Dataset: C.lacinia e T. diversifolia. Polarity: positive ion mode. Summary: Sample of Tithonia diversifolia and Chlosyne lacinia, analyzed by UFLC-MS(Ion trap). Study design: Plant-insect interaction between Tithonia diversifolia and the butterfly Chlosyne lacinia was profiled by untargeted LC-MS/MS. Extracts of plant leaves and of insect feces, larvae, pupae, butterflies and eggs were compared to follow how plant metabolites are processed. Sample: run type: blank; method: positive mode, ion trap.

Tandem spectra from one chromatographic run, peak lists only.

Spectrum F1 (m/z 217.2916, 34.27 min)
-----
176.0232 | 100
-----

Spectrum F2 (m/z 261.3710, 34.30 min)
-----
123.1171 | 5
155.1943 | 4
165.1796 | 10
173.2112 | 4
191.0544 | 7
197.1811 | 27
199.0254 | 4
201.1671 | 26
205.0854 | 5
215.1681 | 60
217.0852 | 5
218.8959 | 4
225.1170 | 10
243.1588 | 100
-----

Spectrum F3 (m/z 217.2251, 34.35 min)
-----
175.6480 | 100
176.0729 | 6
-----

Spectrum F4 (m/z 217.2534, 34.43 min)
-----
172.0199 | 26
175.9696 | 100
176.1461 | 17
-----

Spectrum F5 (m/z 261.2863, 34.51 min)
-----
147.0849 | 9
176.0848 | 6
197.0886 | 8
199.0861 | 26
200.1799 | 5
203.1481 | 13
215.1439 | 100
217.1171 | 27
225.1483 | 26
243.1525 | 95
252.2109 | 24
-----

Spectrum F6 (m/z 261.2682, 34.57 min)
-----
171.0861 | 22
173.1795 | 6
189.1794 | 23
192.0231 | 19
200.8359 | 13
201.1489 | 19
215.2754 | 73
225.1345 | 50
243.2032 | 100
-----

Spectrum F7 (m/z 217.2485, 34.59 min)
-----
81.1649 | 100
175.8984 | 76
189.2103 | 79
199.1793 | 91
-----

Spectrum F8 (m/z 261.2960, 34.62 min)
-----
108.0835 | 2
185.1172 | 29
187.0201 | 5
191.1172 | 18
193.0230 | 21
199.2105 | 18
215.2446 | 51
243.1395 | 100
-----

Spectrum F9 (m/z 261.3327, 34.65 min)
-----
137.0232 | 20
173.1169 | 19
192.8659 | 6
197.2093 | 4
199.2092 | 4
201.0855 | 11
202.9286 | 7
215.1814 | 96
217.1162 | 4
225.2420 | 15
233.1147 | 3
242.2099 | 5
243.1391 | 100
-----

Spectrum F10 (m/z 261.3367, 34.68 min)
-----
149.0547 | 5
169.0855 | 7
171.0541 | 5
186.2104 | 4
187.2107 | 14
197.1171 | 17
201.0543 | 7
203.0542 | 9
215.1118 | 45
216.1171 | 16
217.1422 | 21
225.0544 | 5
233.1164 | 4
243.2000 | 100
-----

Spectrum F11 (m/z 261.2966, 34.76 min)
-----
169.1170 | 18
173.2108 | 16
177.1481 | 19
202.2419 | 11
215.1641 | 100
243.1652 | 48
-----

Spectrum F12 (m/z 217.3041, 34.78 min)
-----
175.9922 | 100
193.0529 | 14
-----

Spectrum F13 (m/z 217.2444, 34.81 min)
-----
158.9292 | 100
170.1763 | 14
174.9608 | 62
176.1795 | 38
-----

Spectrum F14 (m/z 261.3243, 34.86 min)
-----
173.1798 | 8
182.9295 | 13
215.1663 | 32
217.1472 | 5
225.2401 | 4
243.1691 | 100
243.9922 | 37
-----

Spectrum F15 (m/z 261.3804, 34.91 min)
-----
133.1116 | 2
203.1484 | 33
205.1416 | 3
215.2183 | 68
219.1792 | 37
238.0857 | 22
243.0984 | 100
243.2625 | 47
-----

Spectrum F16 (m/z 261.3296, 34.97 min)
-----
118.1174 | 5
173.1949 | 33
199.1484 | 9
201.1947 | 23
203.2106 | 11
215.1802 | 84
225.2255 | 13
243.1474 | 100
-----

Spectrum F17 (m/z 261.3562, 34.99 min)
-----
151.1796 | 25
193.0231 | 29
199.1156 | 17
203.0856 | 40
214.8972 | 11
219.0214 | 6
242.2245 | 81
243.1539 | 100
259.0226 | 10
-----

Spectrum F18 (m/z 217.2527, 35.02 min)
-----
81.2038 | 90
163.4171 | 8
170.2732 | 100
195.8678 | 32
-----

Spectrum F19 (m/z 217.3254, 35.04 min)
-----
175.1098 | 9
176.8599 | 100
188.1481 | 61
-----

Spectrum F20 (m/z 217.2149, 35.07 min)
-----
156.1794 | 100
188.1875 | 2
-----

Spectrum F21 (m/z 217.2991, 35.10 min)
-----
177.0724 | 100
-----

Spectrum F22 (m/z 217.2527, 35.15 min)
-----
81.0529 | 9
177.0798 | 7
199.1168 | 100
-----

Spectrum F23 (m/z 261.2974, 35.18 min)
-----
155.0857 | 8
175.1158 | 5
187.1481 | 9
217.1487 | 9
243.2044 | 100
-----

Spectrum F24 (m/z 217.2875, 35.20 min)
-----
176.0178 | 9
188.1792 | 72
189.2417 | 100
199.1482 | 52
-----

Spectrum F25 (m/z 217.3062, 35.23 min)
-----
91.1172 | 37
181.2712 | 12
198.2105 | 100
-----

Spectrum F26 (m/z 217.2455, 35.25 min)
-----
107.1782 | 25
157.0544 | 100
198.3025 | 9
-----

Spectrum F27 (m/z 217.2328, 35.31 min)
-----
81.2422 | 100
-----

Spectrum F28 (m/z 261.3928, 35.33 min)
-----
108.1168 | 5
137.0854 | 8
173.2108 | 15
187.1791 | 28
197.1769 | 34
215.0878 | 100
217.2732 | 35
220.7730 | 9
243.2006 | 54
-----

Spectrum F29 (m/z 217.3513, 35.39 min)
-----
81.0935 | 100
174.9919 | 81
176.8935 | 4
199.1739 | 5
-----

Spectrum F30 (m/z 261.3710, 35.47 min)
-----
126.0058 | 28
159.1478 | 26
171.1481 | 25
187.0856 | 27
194.1167 | 27
214.9348 | 39
215.1773 | 6
219.0545 | 37
225.2328 | 53
233.1918 | 26
238.0544 | 18
243.2377 | 100
-----

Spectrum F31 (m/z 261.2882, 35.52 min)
-----
199.1163 | 7
201.0542 | 18
215.1706 | 100
225.2735 | 14
243.1599 | 93
-----

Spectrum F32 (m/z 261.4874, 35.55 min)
-----
173.2136 | 73
199.1789 | 9
203.1116 | 4
215.1981 | 72
243.0330 | 100
243.2118 | 15
244.1788 | 12
245.1476 | 9
-----

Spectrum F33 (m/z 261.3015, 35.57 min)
-----
173.1793 | 31
197.1477 | 21
215.1698 | 100
217.1165 | 19
243.2855 | 41
-----

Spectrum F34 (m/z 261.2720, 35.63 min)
-----
117.1168 | 29
173.0530 | 16
183.1157 | 9
187.1145 | 7
205.2422 | 13
215.1701 | 100
216.8650 | 4
243.1480 | 18
-----

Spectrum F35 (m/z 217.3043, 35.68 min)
-----
92.1159 | 100
157.1770 | 90
-----

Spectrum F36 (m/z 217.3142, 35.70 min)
-----
172.1659 | 100
175.1179 | 43
176.9588 | 30
-----

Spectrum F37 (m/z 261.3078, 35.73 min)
-----
193.0233 | 34
197.1162 | 9
201.0517 | 9
215.0857 | 28
238.0851 | 14
243.2410 | 100
-----

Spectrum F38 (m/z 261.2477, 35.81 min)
-----
137.1166 | 23
156.1482 | 22
165.1483 | 19
173.1875 | 31
192.9924 | 12
201.2108 | 12
215.1751 | 100
217.2730 | 14
219.0523 | 3
225.1311 | 60
243.2203 | 29
-----

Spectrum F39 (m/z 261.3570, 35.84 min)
-----
173.0853 | 20
176.0229 | 12
183.1483 | 7
201.1911 | 40
215.1665 | 23
217.2104 | 9
243.1945 | 100
-----

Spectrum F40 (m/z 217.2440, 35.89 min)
-----
157.3038 | 30
161.1796 | 100
198.1171 | 100
-----

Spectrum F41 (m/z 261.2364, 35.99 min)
-----
189.2103 | 6
203.0545 | 16
215.1916 | 32
219.1149 | 3
243.2105 | 100
-----

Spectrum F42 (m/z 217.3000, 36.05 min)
-----
81.2098 | 25
170.2422 | 57
189.2717 | 10
197.9922 | 100
-----

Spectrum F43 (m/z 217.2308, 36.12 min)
-----
108.0860 | 100
202.1484 | 50
-----

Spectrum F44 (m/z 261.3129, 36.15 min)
-----
176.0546 | 10
183.2102 | 19
187.1792 | 4
197.0222 | 6
199.2416 | 7
201.0784 | 12
215.1378 | 48
243.2016 | 100
-----

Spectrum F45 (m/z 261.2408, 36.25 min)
-----
108.0856 | 56
190.2420 | 51
215.2469 | 100
218.2713 | 9
243.1282 | 78
-----

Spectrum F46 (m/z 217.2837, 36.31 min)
-----
149.1172 | 52
157.1099 | 22
174.9792 | 12
175.9913 | 100
-----

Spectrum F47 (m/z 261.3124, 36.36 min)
-----
163.1780 | 20
189.1788 | 14
194.0849 | 6
215.1873 | 89
216.2101 | 37
231.2420 | 22
242.2109 | 39
243.1842 | 100
-----

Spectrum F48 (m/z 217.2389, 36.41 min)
-----
81.1401 | 100
100.3292 | 13
-----

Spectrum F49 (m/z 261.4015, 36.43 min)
-----
197.0547 | 18
200.9920 | 31
215.2299 | 100
243.2240 | 70
-----

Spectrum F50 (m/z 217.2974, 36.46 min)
-----
81.1716 | 69
91.1729 | 42
149.1170 | 100
-----

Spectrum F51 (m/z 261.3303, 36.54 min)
-----
157.0541 | 43
197.2109 | 52
215.2440 | 100
233.1789 | 16
243.2418 | 73
-----

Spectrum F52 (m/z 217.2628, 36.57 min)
-----
81.1165 | 100
172.1440 | 24
-----

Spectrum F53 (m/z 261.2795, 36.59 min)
-----
219.0856 | 20
220.0201 | 11
225.0547 | 26
243.1376 | 100
-----

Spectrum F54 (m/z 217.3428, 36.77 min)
-----
177.0844 | 27
198.3043 | 100
-----

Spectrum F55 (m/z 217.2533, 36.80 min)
-----
81.1479 | 97
159.3664 | 56
176.0233 | 100
-----

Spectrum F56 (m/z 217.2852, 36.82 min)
-----
160.2391 | 11
198.1480 | 100
-----

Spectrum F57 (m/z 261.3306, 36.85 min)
-----
157.2402 | 27
201.1463 | 26
233.2620 | 4
243.1461 | 100
-----

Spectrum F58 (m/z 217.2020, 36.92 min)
-----
81.0854 | 100
-----

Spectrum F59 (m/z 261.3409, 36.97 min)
-----
107.1159 | 23
133.0233 | 32
219.2108 | 100
228.2106 | 33
243.1352 | 99
-----

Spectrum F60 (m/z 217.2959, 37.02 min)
-----
81.1780 | 100
91.2733 | 40
170.2040 | 4
-----

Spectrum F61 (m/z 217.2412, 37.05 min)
-----
81.1794 | 100
158.9921 | 84
175.0535 | 21
-----

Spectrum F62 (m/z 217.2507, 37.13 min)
-----
149.1116 | 100
-----

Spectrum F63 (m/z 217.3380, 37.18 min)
-----
149.4672 | 86
198.1165 | 100
-----

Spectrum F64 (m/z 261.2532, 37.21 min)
-----
173.1165 | 84
201.1484 | 100
215.3026 | 30
-----

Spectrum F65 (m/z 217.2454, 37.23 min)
-----
108.0542 | 100
-----

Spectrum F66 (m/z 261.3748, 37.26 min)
-----
192.8603 | 4
193.1175 | 34
215.1063 | 100
243.0964 | 100
-----

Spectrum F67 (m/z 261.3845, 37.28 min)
-----
194.1172 | 26
199.1796 | 16
215.0858 | 36
217.2413 | 12
219.1482 | 45
225.1485 | 11
243.0634 | 100
-----

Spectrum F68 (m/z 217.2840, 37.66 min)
-----
81.0850 | 27
93.2733 | 100
-----

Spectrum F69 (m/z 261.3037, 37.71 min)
-----
183.1168 | 100
191.1470 | 14
199.2418 | 60
215.1150 | 12
243.2419 | 95
-----

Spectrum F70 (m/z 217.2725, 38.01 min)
-----
79.6816 | 100
-----

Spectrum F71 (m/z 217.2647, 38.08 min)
-----
176.1466 | 100
-----

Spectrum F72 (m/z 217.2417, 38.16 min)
-----
81.1675 | 100
-----

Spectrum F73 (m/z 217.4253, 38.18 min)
-----
81.2402 | 80
175.9887 | 100
-----

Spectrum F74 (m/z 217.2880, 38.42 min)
-----
81.0734 | 5
198.2115 | 100
-----

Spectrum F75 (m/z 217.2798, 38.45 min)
-----
174.9796 | 100
-----

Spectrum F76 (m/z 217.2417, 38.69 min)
-----
170.2108 | 100
-----

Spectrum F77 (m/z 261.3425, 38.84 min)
-----
175.1482 | 53
178.2104 | 100
215.1678 | 2
243.1483 | 62
-----

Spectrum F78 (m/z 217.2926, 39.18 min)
-----
148.9239 | 100
-----

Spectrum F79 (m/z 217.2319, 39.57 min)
-----
81.1171 | 100
192.9062 | 2
-----

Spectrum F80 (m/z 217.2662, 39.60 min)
-----
81.0524 | 26
176.0543 | 100
-----

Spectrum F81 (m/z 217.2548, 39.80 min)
-----
81.0532 | 100
-----

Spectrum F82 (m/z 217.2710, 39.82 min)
-----
149.0201 | 100
-----

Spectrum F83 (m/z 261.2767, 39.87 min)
-----
108.1112 | 8
215.1168 | 100
-----

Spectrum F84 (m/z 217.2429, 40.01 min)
-----
91.1169 | 100
-----

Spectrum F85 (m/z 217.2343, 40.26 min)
-----
175.0226 | 100
-----

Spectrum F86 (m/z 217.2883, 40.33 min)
-----
157.2420 | 100
-----

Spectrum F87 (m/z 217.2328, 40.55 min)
-----
130.9919 | 100
-----

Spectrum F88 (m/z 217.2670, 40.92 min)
-----
193.0858 | 100
-----

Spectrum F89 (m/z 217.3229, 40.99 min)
-----
176.0240 | 100
-----

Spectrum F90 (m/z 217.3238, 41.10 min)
-----
176.1429 | 100
-----

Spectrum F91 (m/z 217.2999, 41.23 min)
-----
185.1791 | 100
-----
